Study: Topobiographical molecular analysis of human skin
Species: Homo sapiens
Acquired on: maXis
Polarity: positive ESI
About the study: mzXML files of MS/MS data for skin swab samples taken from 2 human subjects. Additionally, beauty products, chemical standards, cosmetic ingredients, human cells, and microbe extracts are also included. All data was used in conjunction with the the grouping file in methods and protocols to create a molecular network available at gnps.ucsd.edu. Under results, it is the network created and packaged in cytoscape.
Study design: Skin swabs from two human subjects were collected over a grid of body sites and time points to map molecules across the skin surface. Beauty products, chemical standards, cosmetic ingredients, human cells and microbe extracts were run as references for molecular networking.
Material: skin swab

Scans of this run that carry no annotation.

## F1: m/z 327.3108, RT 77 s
304.288/8, 303.287/21, 287.280/4, 286.280/16, 285.278/100,
267.267/11, 265.251/4, 249.256/4, 247.237/5, 201.187/4,
123.115/5, 111.116/5, 109.101/6, 97.101/5

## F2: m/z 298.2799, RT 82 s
276.261/7, 275.255/33, 259.249/5, 258.249/32, 257.246/100,
240.239/8, 239.236/27, 165.160/5, 131.106/7, 123.116/6,
111.116/5, 109.103/4, 103.075/5, 95.085/6

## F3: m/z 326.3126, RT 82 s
304.288/5, 303.288/17, 286.280/23, 285.995/4, 285.277/100,
267.267/12, 265.248/5, 249.259/3, 219.888/3, 131.105/4,
129.094/5, 123.119/4, 107.083/6, 95.085/7

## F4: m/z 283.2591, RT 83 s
247.241/68, 243.232/100, 229.212/72, 215.196/83, 209.198/41,
201.184/94, 181.161/42, 173.152/44, 168.144/41, 167.140/38,
135.114/55, 117.089/49, 103.075/63, 97.061/50

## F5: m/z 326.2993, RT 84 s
304.287/7, 303.290/43, 287.284/6, 286.282/23, 285.278/100,
267.269/27, 266.253/6, 187.170/7, 185.155/6, 159.141/7,
131.104/7, 123.115/7, 121.101/7, 109.100/7

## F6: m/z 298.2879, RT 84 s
283.172/3, 276.260/7, 275.259/20, 258.248/18, 257.247/100,
240.240/4, 239.236/16, 195.180/3, 163.145/4, 149.133/4,
125.134/4, 113.128/3, 110.106/3, 109.101/5

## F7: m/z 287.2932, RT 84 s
285.276/100, 229.217/12, 215.201/12, 187.171/11, 181.157/12,
177.160/11, 167.144/13, 163.147/12, 139.114/15, 135.115/12,
117.093/13, 111.118/14, 107.084/18, 103.075/22

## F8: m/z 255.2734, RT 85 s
237.221/60, 219.205/49, 215.196/45, 213.921/70, 209.190/74,
159.139/100, 153.122/79, 151.145/45, 145.120/68, 131.106/60,
117.081/45, 116.070/43, 112.126/43, 103.076/100

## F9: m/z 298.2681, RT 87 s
276.260/3, 275.257/26, 259.254/2, 258.250/25, 257.247/100,
240.238/4, 239.237/20, 237.223/5, 221.227/3, 201.180/3,
173.151/3, 159.139/3, 117.092/3, 109.102/6

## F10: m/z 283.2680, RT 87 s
265.258/37, 247.241/39, 191.182/53, 187.166/49, 153.129/100,
145.123/45, 139.109/56, 135.116/53, 131.108/86, 117.090/41,
107.086/54, 103.075/95, 101.059/37, 97.065/42

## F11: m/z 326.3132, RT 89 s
304.286/7, 303.287/20, 287.285/6, 286.280/21, 285.278/100,
268.272/7, 267.268/24, 249.256/5, 233.207/4, 201.184/6,
153.161/6, 135.116/4, 103.075/3, 95.085/8

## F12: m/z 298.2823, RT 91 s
275.257/19, 259.254/4, 258.250/26, 257.246/100, 239.235/14,
219.200/4, 159.138/6, 145.123/4, 139.109/4, 137.132/4,
123.114/5, 117.090/8, 109.099/5, 95.085/3

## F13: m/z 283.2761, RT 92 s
265.251/50, 247.233/49, 201.186/84, 187.168/66, 173.156/43,
167.145/43, 153.129/74, 149.131/100, 135.113/100, 111.084/59,
109.098/50, 103.074/51, 97.100/49, 95.085/41

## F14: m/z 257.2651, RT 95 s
237.218/38, 233.206/55, 219.206/69, 201.184/38, 145.120/36,
137.134/33, 127.145/30, 125.093/45, 123.114/30, 121.101/57,
117.090/40, 103.074/100, 99.083/31, 95.088/28

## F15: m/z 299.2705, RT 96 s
276.262/7, 275.257/29, 259.254/6, 258.251/15, 257.246/100,
240.237/6, 239.234/17, 237.219/4, 173.151/4, 137.131/5,
131.109/4, 109.098/4, 103.077/5, 97.101/3

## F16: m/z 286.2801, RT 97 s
286.278/100, 247.234/27, 229.214/32, 223.202/28, 201.184/34,
199.168/24, 167.143/17, 139.112/22, 135.116/24, 131.106/41,
125.097/26, 117.090/29, 111.115/28, 103.074/46

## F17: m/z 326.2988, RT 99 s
304.290/6, 303.289/26, 286.279/20, 285.277/100, 268.268/6,
267.265/17, 249.256/5, 207.216/5, 205.180/5, 171.139/4,
156.185/4, 137.132/6, 123.117/6, 111.117/6

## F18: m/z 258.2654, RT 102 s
237.224/39, 215.210/51, 163.148/48, 153.125/58, 149.134/49,
145.128/49, 136.122/49, 135.118/38, 131.107/100, 125.096/34,
121.101/57, 109.090/35, 103.074/73, 95.087/32

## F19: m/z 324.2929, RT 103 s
304.288/10, 303.287/38, 286.279/28, 285.278/100, 283.259/8,
267.266/26, 223.238/6, 205.183/6, 177.165/7, 139.147/6,
137.129/13, 125.098/6, 117.091/7, 111.116/22

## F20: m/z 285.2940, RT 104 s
247.240/45, 243.231/58, 215.198/55, 201.185/39, 187.169/57,
163.148/56, 153.127/41, 149.130/46, 145.121/43, 135.116/74,
131.106/46, 117.091/87, 111.082/41, 103.076/100

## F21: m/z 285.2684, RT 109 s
247.241/65, 243.237/44, 191.182/49, 187.169/43, 177.164/42,
173.155/70, 167.139/58, 159.137/38, 153.125/43, 135.113/47,
125.097/40, 121.101/60, 109.100/39, 103.075/100

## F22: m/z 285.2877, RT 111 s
247.242/56, 229.216/32, 205.179/45, 201.181/69, 187.167/43,
159.137/41, 153.128/75, 135.115/85, 131.107/44, 125.093/34,
121.099/44, 117.088/52, 107.086/63, 103.075/100

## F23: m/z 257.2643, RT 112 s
237.222/41, 220.211/27, 187.170/40, 173.151/28, 153.128/34,
149.132/29, 145.120/31, 139.109/36, 121.100/45, 117.089/27,
109.103/27, 103.076/100, 101.057/32, 97.096/34

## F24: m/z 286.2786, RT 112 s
286.281/95, 229.222/29, 215.202/72, 187.169/45, 181.158/27,
173.154/42, 163.148/53, 153.127/34, 145.121/28, 139.112/100,
121.097/27, 117.090/27, 109.101/33, 103.073/47

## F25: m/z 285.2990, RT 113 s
283.271/45, 283.150/43, 265.253/100, 247.245/60, 243.234/67,
227.197/43, 209.195/43, 181.160/40, 139.117/41, 123.116/43,
121.101/41, 111.078/57, 107.085/86, 103.076/85

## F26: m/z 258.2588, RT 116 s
233.203/20, 219.214/27, 205.180/20, 201.184/37, 177.162/22,
163.148/23, 153.126/22, 149.132/21, 139.111/23, 131.108/37,
117.091/65, 109.100/19, 103.075/100, 97.102/27

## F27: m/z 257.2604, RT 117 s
177.161/44, 173.153/34, 167.143/38, 159.135/40, 153.128/58,
145.123/58, 135.116/100, 131.107/80, 121.098/47, 117.091/63,
107.087/43, 103.076/85, 101.060/45, 95.085/42

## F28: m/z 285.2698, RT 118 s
265.253/72, 247.241/53, 215.199/100, 201.184/45, 187.164/52,
177.163/53, 173.154/75, 159.136/84, 139.111/62, 129.090/78,
125.095/44, 117.090/56, 103.076/64, 95.088/72

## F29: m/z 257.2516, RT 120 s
219.209/39, 201.184/37, 187.171/39, 177.161/49, 153.129/37,
149.132/43, 139.111/39, 135.114/42, 131.105/55, 121.100/41,
117.090/38, 109.105/32, 103.077/100, 95.086/30

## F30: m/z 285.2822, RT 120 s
267.263/45, 223.205/49, 215.202/48, 191.181/49, 173.154/84,
163.147/51, 153.128/100, 149.150/46, 139.109/55, 135.115/86,
125.094/83, 121.101/49, 103.076/86, 97.069/48

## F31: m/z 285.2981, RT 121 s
265.253/31, 247.239/46, 215.202/50, 205.194/38, 187.167/43,
159.135/35, 153.126/37, 145.120/53, 139.114/38, 125.098/46,
121.102/36, 117.090/40, 103.074/100, 97.101/33

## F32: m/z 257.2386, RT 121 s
219.213/68, 201.184/64, 188.176/46, 187.170/87, 167.139/66,
163.145/62, 153.126/64, 145.122/62, 139.110/73, 135.115/41,
135.099/41, 128.057/43, 107.084/52, 103.074/100

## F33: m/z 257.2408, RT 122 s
229.215/83, 219.209/88, 215.208/86, 167.141/57, 159.140/69,
153.166/60, 149.129/55, 131.105/57, 123.115/60, 117.092/98,
111.080/57, 104.078/83, 103.073/86, 95.084/100

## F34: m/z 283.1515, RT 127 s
281.138/59, 249.070/41, 247.241/61, 243.233/71, 229.216/52,
201.185/64, 179.028/43, 163.150/62, 153.128/71, 135.122/48,
125.094/100, 123.116/50, 111.117/50, 103.074/71

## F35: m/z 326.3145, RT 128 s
304.291/7, 303.290/30, 287.290/6, 286.281/28, 285.279/100,
267.267/29, 173.151/5, 151.151/6, 137.128/7, 123.117/5,
109.098/6, 101.059/6, 97.100/9, 95.085/6

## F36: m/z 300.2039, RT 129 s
291.027/8, 285.283/9, 276.261/9, 275.258/26, 258.249/26,
257.246/100, 244.099/8, 240.241/10, 239.235/26, 221.045/8,
140.113/8, 137.134/11, 120.996/7, 95.085/8

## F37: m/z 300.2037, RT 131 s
285.279/11, 276.254/12, 275.257/46, 258.251/35, 257.246/100,
239.236/14, 197.127/8, 139.110/16, 137.060/18, 129.092/8,
123.118/8, 117.092/11, 107.085/10, 103.073/14

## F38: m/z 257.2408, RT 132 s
220.218/57, 187.168/83, 159.133/83, 153.126/76, 149.132/100,
143.143/59, 139.112/85, 137.134/57, 128.066/65, 125.095/96,
123.118/98, 103.076/59, 101.060/67, 97.101/98

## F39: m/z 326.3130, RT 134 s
304.288/9, 303.287/35, 286.282/32, 285.278/100, 268.272/7,
267.267/11, 265.255/6, 250.273/6, 249.258/10, 201.184/13,
153.127/10, 123.120/6, 109.100/9, 103.074/9

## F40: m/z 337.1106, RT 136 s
335.226/87, 331.216/70, 319.081/63, 313.988/70, 303.231/67,
279.883/70, 263.041/67, 259.070/70, 259.038/100, 186.001/70,
165.025/67, 111.116/67

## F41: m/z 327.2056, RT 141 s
303.287/32, 300.113/5, 296.908/5, 286.281/36, 285.279/100,
267.269/19, 215.196/4, 195.052/4, 139.124/4, 123.118/8,
116.078/5, 96.092/4, 95.087/5, 93.966/4

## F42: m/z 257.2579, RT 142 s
220.218/52, 201.182/52, 173.153/67, 167.143/59, 145.124/63,
135.117/57, 131.102/100, 125.096/43, 123.120/43, 117.090/57,
111.082/48, 103.078/48, 101.060/89, 97.100/46

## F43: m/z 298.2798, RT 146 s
276.110/8, 275.257/8, 258.254/21, 257.247/100, 240.248/8,
239.236/20, 157.121/9, 145.121/8, 135.122/12, 130.999/7,
111.120/11, 103.089/8, 103.075/11, 95.085/13

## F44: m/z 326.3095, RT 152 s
304.289/7, 303.286/25, 287.281/10, 286.278/19, 285.278/100,
268.277/8, 267.271/21, 158.930/6, 151.144/7, 139.112/7,
125.102/8, 124.124/6, 121.098/6, 109.103/11

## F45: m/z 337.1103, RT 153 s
322.246/100, 317.194/77, 284.186/85, 267.061/88, 248.163/81,
233.227/77, 196.118/96, 174.088/88, 161.010/85, 142.064/85,
139.110/73

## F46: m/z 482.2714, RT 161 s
463.292/43, 459.087/54, 441.153/51, 391.080/51, 382.902/76,
304.308/51, 285.283/100, 258.140/59, 241.157/76, 191.075/57,
181.048/100, 149.130/62, 136.118/54, 97.065/68

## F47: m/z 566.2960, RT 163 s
564.354/100, 564.146/18, 564.114/29, 563.132/18, 548.337/19,
547.327/73, 530.275/18, 481.262/18, 243.119/18, 209.086/18,
181.052/22, 159.091/18, 134.089/23, 133.083/24

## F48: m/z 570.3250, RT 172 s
570.321/100, 568.320/23, 557.058/19, 489.180/20, 472.301/18,
459.046/18, 455.206/16, 425.136/17, 337.198/17, 329.041/16,
267.269/16, 250.109/18, 203.019/19, 163.026/20

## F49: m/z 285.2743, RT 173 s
285.278/100, 268.268/10, 227.195/10, 219.075/14, 215.202/20,
159.137/14, 157.118/9, 149.045/10, 139.110/20, 135.118/19,
125.096/14, 117.092/12, 107.084/19, 103.076/15

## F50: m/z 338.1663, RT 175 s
338.162/98, 336.188/35, 331.220/35, 329.687/68, 329.189/100,
327.173/49, 288.148/40, 274.141/49, 268.271/37, 263.151/35,
241.140/47, 235.107/44, 221.138/37, 133.088/86

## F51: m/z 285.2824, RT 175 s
283.150/35, 261.047/32, 248.242/34, 215.203/37, 187.173/35,
159.135/31, 153.125/36, 149.135/45, 135.115/45, 131.103/37,
117.090/47, 109.100/32, 107.085/36, 103.075/100

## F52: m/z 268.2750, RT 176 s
264.064/60, 249.148/71, 242.053/69, 229.220/69, 211.213/74,
211.083/60, 209.120/100, 197.133/63, 153.090/71, 125.128/57,
109.099/57, 97.030/66, 96.094/74, 95.085/77

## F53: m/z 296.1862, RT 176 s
275.254/24, 258.250/13, 257.247/100, 240.242/7, 239.236/51,
233.142/7, 221.224/7, 203.075/8, 139.051/7, 133.086/12,
131.090/7, 121.038/7, 109.104/9, 107.049/9

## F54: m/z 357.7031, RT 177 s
357.708/14, 351.200/17, 350.183/14, 349.685/38, 349.183/100,
348.715/15, 346.709/13, 340.203/13, 338.695/15, 338.189/20,
274.140/14, 252.124/14, 230.116/20, 163.074/24

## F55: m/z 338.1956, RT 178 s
329.181/70, 318.694/34, 316.682/34, 241.139/100, 227.002/34,
221.138/61, 219.124/66, 207.053/34, 197.107/68, 177.114/66,
175.103/34, 160.070/35, 155.066/32, 131.069/32

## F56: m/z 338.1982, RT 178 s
329.683/66, 329.185/70, 272.153/56, 265.172/44, 232.130/32,
221.137/40, 219.122/46, 200.126/30, 197.106/70, 177.112/100,
176.106/33, 144.075/34, 133.085/88, 111.042/45

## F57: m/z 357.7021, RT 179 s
351.198/33, 349.682/28, 349.184/100, 348.720/17, 346.711/15,
340.209/35, 338.690/45, 338.191/36, 278.093/15, 263.149/15,
238.104/24, 230.113/15, 177.110/13, 163.077/26

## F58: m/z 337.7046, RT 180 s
336.188/14, 330.191/16, 329.692/42, 329.186/100, 327.720/12,
318.694/44, 318.195/30, 276.155/19, 271.131/12, 233.067/14,
232.131/20, 221.139/22, 188.101/18, 133.085/30

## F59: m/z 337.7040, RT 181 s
337.706/20, 329.688/37, 329.186/100, 327.207/20, 318.697/30,
318.195/33, 277.278/20, 258.012/20, 232.130/19, 228.037/18,
199.123/18, 177.114/30, 174.070/23, 155.102/25

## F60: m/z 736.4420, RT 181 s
723.430/22, 722.431/24, 721.421/26, 720.413/57, 719.404/100,
679.281/24, 549.063/23, 456.276/23, 265.159/23, 177.113/33,
142.073/21, 133.086/38, 133.064/22, 111.038/23
